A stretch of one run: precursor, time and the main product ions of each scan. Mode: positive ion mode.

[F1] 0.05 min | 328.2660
m/z 75.026: 57, 117.072: 100, 214.912: 3, 286.218: 31, 286.926: 3, 328.265: 86

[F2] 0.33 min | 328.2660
m/z 75.026: 41, 117.072: 100, 246.860: 5, 286.219: 25, 286.860: 3, 328.265: 45

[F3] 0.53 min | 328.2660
m/z 75.025: 25, 117.073: 100, 286.218: 37, 326.753: 2, 328.267: 83

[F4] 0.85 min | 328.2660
m/z 75.025: 33, 98.985: 2, 117.073: 100, 286.220: 29, 328.266: 89

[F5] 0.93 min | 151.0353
m/z 66.018: 41, 68.982: 30, 110.008: 100

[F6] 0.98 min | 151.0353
m/z 66.019: 45, 68.982: 33, 110.009: 100

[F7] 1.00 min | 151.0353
m/z 66.019: 37, 68.982: 35, 110.008: 100

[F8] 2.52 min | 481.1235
m/z 69.034: 21, 167.044: 14, 219.184: 17, 242.055: 14, 255.067: 16, 262.086: 17, 275.067: 23, 290.084: 16, 305.082: 17, 308.068: 13, 318.076: 30, 321.068: 27, 323.053: 34, 328.054: 18, 332.092: 29, 334.072: 13, 335.078: 17, 338.102: 19, 346.069: 71, 350.071: 15, 359.091: 13, 362.070: 20, 364.081: 100, 365.086: 23, 373.117: 18, 374.060: 27, 377.086: 18, 385.061: 15, 392.072: 19, 392.112: 12, 394.080: 16, 401.392: 15, 403.083: 14, 408.117: 13, 417.106: 26, 418.097: 14

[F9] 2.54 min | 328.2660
m/z 45.033: 3, 75.025: 100, 85.100: 3, 89.059: 2, 117.073: 33, 130.051: 2, 286.218: 28

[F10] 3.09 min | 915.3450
m/z 137.093: 6, 164.105: 2, 251.136: 3, 259.046: 3, 300.082: 3, 330.047: 2, 330.086: 5, 356.130: 5, 365.089: 3, 380.099: 2, 392.803: 2, 409.100: 2, 425.123: 2, 473.162: 2, 501.146: 4, 563.168: 3, 595.187: 3, 627.262: 2, 655.143: 2, 682.068: 2, 725.244: 4, 729.790: 5, 749.248: 2, 761.273: 3, 767.271: 5, 785.262: 2, 785.290: 2, 802.281: 2, 803.293: 16, 803.721: 2, 804.276: 8, 880.322: 2, 897.335: 29, 898.341: 6, 910.979: 2, 915.345: 100

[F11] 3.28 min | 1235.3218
m/z 939.291: 100, 940.291: 9, 961.272: 12, 1235.320: 51

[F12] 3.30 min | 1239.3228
m/z 942.293: 10, 943.294: 100, 944.179: 3, 944.294: 8, 964.279: 3, 965.271: 11, 966.269: 2, 1239.324: 63

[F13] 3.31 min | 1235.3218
m/z 939.292: 100, 940.291: 12, 944.289: 4, 961.268: 14, 1235.319: 56

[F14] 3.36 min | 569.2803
m/z 70.066: 3, 95.050: 3, 112.076: 4, 113.061: 4, 113.079: 3, 128.073: 2, 131.080: 19, 155.081: 3, 156.081: 2, 173.092: 100, 227.104: 3, 239.140: 3, 243.133: 3, 267.134: 25, 275.056: 10, 285.145: 48, 314.004: 6, 379.184: 4, 381.194: 3, 397.195: 6, 447.036: 3, 457.228: 28, 495.732: 3, 551.278: 4, 569.279: 41

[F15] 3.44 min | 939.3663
m/z 875.852: 8, 918.977: 6, 922.344: 100, 923.345: 5, 923.414: 14

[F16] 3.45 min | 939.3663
m/z 223.142: 44, 275.073: 42, 413.067: 22, 609.155: 17, 620.200: 60, 638.205: 91, 639.202: 83, 866.229: 21, 894.262: 10, 904.337: 67, 922.350: 100, 933.895: 5

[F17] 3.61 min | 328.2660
m/z 75.025: 47, 110.105: 3, 117.073: 100, 136.059: 3, 141.058: 2, 184.064: 2, 185.163: 2, 191.089: 4, 242.225: 2, 246.023: 2, 286.220: 24, 292.160: 3, 307.085: 3, 328.265: 77

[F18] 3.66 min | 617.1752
m/z 44.051: 7, 126.054: 25, 150.091: 45, 186.227: 36, 232.099: 27, 295.181: 15, 306.129: 18, 341.064: 11, 366.060: 14, 368.080: 3, 369.086: 7, 384.071: 18, 386.092: 18, 402.091: 12, 412.105: 12, 422.100: 6, 465.123: 4, 467.141: 100, 467.885: 10, 499.131: 9, 501.886: 8, 511.140: 3, 524.138: 4, 536.170: 4, 542.139: 31, 543.173: 4, 553.092: 17, 555.158: 7, 589.182: 10, 599.156: 35, 617.176: 97

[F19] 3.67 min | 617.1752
m/z 119.049: 13, 128.072: 14, 150.090: 100, 175.076: 5, 178.084: 6, 186.222: 23, 188.072: 11, 205.081: 20, 208.062: 9, 234.114: 29, 241.089: 7, 246.069: 10, 255.111: 16, 259.079: 10, 262.073: 16, 284.129: 24, 289.085: 14, 300.094: 13, 313.071: 18, 336.099: 10, 340.070: 15, 351.049: 20, 366.098: 12, 380.105: 10, 396.106: 26, 435.114: 12, 439.140: 14, 440.092: 16, 452.148: 10, 467.138: 15, 469.129: 7, 496.133: 36, 519.157: 6, 529.144: 5, 542.153: 8, 599.150: 17

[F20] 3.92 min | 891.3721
m/z 113.059: 3, 150.031: 2, 167.052: 3, 184.107: 2, 210.046: 2, 211.039: 9, 225.124: 2, 235.101: 4, 249.092: 3, 261.088: 2, 279.101: 3, 295.053: 4, 323.101: 20, 334.105: 2, 392.149: 2, 417.133: 3, 419.160: 4, 434.185: 2, 435.146: 4, 451.187: 4, 453.156: 3, 462.161: 2, 467.161: 3, 480.196: 3, 495.179: 4, 548.180: 2, 590.229: 2, 607.235: 22, 608.240: 3, 635.224: 2, 719.288: 2, 846.376: 2, 861.407: 3, 889.415: 2, 889.813: 2, 891.372: 100

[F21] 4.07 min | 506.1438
m/z 150.090: 20, 176.069: 1, 272.134: 1, 301.075: 1, 329.069: 1, 338.102: 1, 342.232: 1, 356.112: 13, 356.319: 1, 407.103: 1, 413.087: 1, 419.108: 1, 431.107: 3, 449.125: 1, 465.093: 1, 478.138: 1, 488.132: 1, 503.045: 1, 506.143: 100

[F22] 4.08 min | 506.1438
m/z 91.053: 7, 107.048: 64, 119.049: 6, 121.064: 7, 131.046: 4, 135.067: 4, 140.072: 5, 147.042: 4, 148.074: 16, 150.091: 100, 151.039: 6, 157.066: 5, 181.065: 3, 206.020: 5, 226.065: 5, 229.049: 9, 230.056: 3, 232.098: 6, 237.054: 4, 245.082: 5, 246.050: 4, 246.075: 5, 255.100: 4, 258.051: 4, 267.027: 3, 272.124: 6, 283.063: 4, 287.055: 5, 301.073: 11, 315.083: 5, 326.097: 3, 328.116: 8, 356.110: 5, 403.112: 4, 415.106: 5, 432.142: 4

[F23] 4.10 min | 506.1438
m/z 77.038: 4, 107.049: 43, 119.051: 10, 121.064: 5, 126.054: 3, 128.068: 5, 129.071: 3, 140.067: 4, 144.055: 8, 148.075: 9, 150.091: 100, 173.060: 5, 176.069: 3, 201.092: 9, 204.067: 4, 205.052: 3, 207.066: 4, 229.082: 5, 232.100: 4, 234.110: 7, 250.063: 3, 254.113: 4, 255.056: 6, 258.054: 4, 269.927: 4, 270.108: 3, 273.127: 4, 280.071: 4, 284.128: 3, 292.101: 5, 301.067: 13, 311.108: 6, 315.088: 5, 328.114: 15, 330.073: 4, 356.110: 6

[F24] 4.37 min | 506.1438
m/z 149.084: 1, 150.091: 14, 152.116: 1, 167.084: 1, 176.070: 1, 206.018: 1, 257.042: 1, 272.129: 1, 313.919: 1, 315.083: 1, 329.064: 2, 356.112: 11, 381.050: 1, 400.098: 1, 421.134: 1, 429.116: 1, 431.112: 4, 432.351: 1, 449.116: 1, 488.128: 3, 506.144: 100

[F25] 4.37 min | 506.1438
m/z 56.049: 3, 67.018: 3, 91.053: 7, 107.049: 48, 119.050: 7, 121.064: 3, 128.063: 3, 135.069: 11, 140.069: 2, 145.030: 3, 148.074: 7, 150.091: 100, 163.075: 2, 173.061: 3, 176.070: 3, 177.076: 4, 187.074: 3, 203.033: 2, 217.085: 2, 230.083: 3, 231.067: 2, 232.095: 8, 254.120: 5, 257.076: 2, 269.047: 5, 272.129: 12, 273.070: 2, 283.058: 5, 284.129: 5, 301.072: 8, 328.118: 12, 329.124: 2, 354.099: 3, 356.114: 3, 357.113: 2, 417.117: 2

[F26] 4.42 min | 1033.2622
m/z 495.093: 2, 528.125: 92, 529.127: 8, 779.171: 2, 1033.263: 100

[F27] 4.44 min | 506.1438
m/z 77.036: 2, 91.054: 6, 107.049: 49, 121.064: 2, 123.044: 4, 135.068: 5, 148.075: 7, 150.091: 100, 160.076: 2, 176.070: 2, 191.070: 2, 225.088: 2, 229.047: 4, 230.060: 2, 232.095: 7, 243.100: 2, 245.082: 3, 255.065: 3, 269.080: 2, 272.128: 6, 283.057: 4, 301.070: 9, 328.118: 19, 356.116: 3

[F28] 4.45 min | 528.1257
m/z 107.048: 16, 117.055: 11, 134.071: 3, 135.069: 13, 150.091: 100, 151.095: 36, 162.042: 3, 351.047: 8, 528.125: 19

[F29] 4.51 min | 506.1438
m/z 150.090: 16, 175.073: 2, 315.084: 2, 329.057: 2, 356.114: 13, 356.193: 1, 357.023: 3, 431.113: 14, 460.143: 2, 462.149: 2, 462.853: 1, 465.081: 1, 478.134: 2, 503.294: 1, 506.144: 100

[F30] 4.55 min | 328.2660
m/z 75.026: 48, 117.074: 100, 286.219: 25, 328.267: 62

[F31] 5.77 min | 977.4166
m/z 500.205: 100, 501.211: 3, 977.419: 81

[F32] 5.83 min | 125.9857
m/z 40.969: 38, 84.959: 100, 108.044: 15

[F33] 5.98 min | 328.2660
m/z 75.026: 39, 117.073: 100, 286.218: 23, 328.266: 71

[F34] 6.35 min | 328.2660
m/z 75.026: 12, 98.984: 100, 117.073: 31, 139.014: 2, 174.992: 54, 175.996: 4, 176.989: 21, 251.000: 20, 252.002: 3, 252.997: 25, 286.218: 6, 328.267: 23

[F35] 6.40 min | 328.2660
m/z 75.025: 11, 98.984: 100, 117.073: 22, 174.992: 46, 175.995: 6, 176.989: 31, 251.000: 14, 252.003: 5, 252.998: 22, 286.219: 2, 328.267: 15

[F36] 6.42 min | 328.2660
m/z 75.026: 13, 98.984: 100, 117.073: 29, 174.992: 58, 175.997: 4, 176.990: 26, 251.000: 17, 252.004: 6, 252.997: 21, 286.221: 9, 328.266: 13

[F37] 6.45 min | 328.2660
m/z 75.025: 20, 98.984: 100, 117.073: 29, 174.992: 67, 175.996: 4, 176.989: 23, 251.000: 19, 252.003: 5, 252.996: 23, 286.219: 8, 328.267: 21

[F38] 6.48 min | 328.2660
m/z 75.026: 21, 98.984: 100, 117.073: 38, 174.992: 32, 175.994: 3, 176.988: 25, 251.001: 8, 252.006: 2, 252.996: 13, 286.219: 9, 328.266: 30

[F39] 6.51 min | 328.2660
m/z 75.025: 27, 98.984: 100, 100.986: 5, 117.073: 92, 174.991: 46, 175.995: 2, 176.988: 16, 251.000: 28, 252.007: 4, 252.998: 24, 286.217: 28, 328.265: 72

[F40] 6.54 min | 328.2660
m/z 75.026: 51, 98.984: 96, 117.073: 100, 139.015: 3, 174.993: 61, 175.996: 4, 176.989: 34, 250.998: 12, 252.007: 2, 252.995: 23, 286.219: 46, 328.264: 71

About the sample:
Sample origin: Penicillium atrosanguineum
Instrument: 6545 Q-TOF LC/MS
Preparation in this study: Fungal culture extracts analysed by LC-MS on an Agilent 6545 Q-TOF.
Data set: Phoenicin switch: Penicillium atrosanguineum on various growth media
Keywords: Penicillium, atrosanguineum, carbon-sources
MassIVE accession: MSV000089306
